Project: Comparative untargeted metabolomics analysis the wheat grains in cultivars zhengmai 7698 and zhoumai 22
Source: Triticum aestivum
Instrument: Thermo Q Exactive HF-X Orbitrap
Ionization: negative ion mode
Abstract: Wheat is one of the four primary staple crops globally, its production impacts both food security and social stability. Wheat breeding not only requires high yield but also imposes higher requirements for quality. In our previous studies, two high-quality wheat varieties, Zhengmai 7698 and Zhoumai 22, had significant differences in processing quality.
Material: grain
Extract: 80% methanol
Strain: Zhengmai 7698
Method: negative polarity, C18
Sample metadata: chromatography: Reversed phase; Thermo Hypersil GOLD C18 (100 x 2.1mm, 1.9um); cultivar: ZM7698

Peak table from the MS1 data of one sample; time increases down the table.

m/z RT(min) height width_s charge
381.2286 5.93 1.7e6 5 -
273.1709 5.93 1.6e6 9 -
709.4008 5.93 1.5e6 7 -
303.0070 5.94 4.9e6 42 -
369.0355 5.94 4.2e6 26 -
265.0103 5.94 3.9e6 48 -
431.0149 5.94 3.8e6 63 -
277.0101 5.94 3.4e6 43 -
221.0791 5.94 3.3e6 4 -
752.3801 5.94 3.1e6 8 1
199.0971 5.94 3.0e6 4 -
477.0376 5.94 2.0e6 49 -
155.1069 5.94 2.0e6 3 -
483.0286 5.94 1.8e6 32 -
379.0393 5.94 1.7e6 32 -
407.0331 5.94 1.6e6 63 -
235.0192 5.94 1.5e6 33 -
505.0327 5.94 1.5e6 24 -
222.9821 5.94 1.4e6 5 -
242.9863 5.95 7.5e6 25 -
365.0237 5.95 4.1e6 37 -
562.3319 5.95 3.3e6 11 -
286.9766 5.95 2.8e6 5 -
773.3587 5.95 1.9e6 6 -
281.0233 5.95 1.6e6 69 -
459.0472 5.95 1.5e6 19 -
272.9801 5.95 1.4e6 13 -
400.9879 5.95 1.3e6 10 -
487.0044 5.95 1.2e6 11 -
146.9377 5.95 1.2e6 7 -
419.2654 5.96 8.0e6 11 1
236.9953 5.96 7.8e6 25 -
307.0013 5.96 6.9e6 51 -
279.0064 5.96 6.7e6 36 -
567.3391 5.96 6.6e6 6 1
707.3867 5.96 6.4e6 9 1
216.9888 5.96 6.3e6 29 -
371.0145 5.96 5.7e6 40 -
383.0144 5.96 5.5e6 43 -
341.1970 5.96 4.3e6 18 -
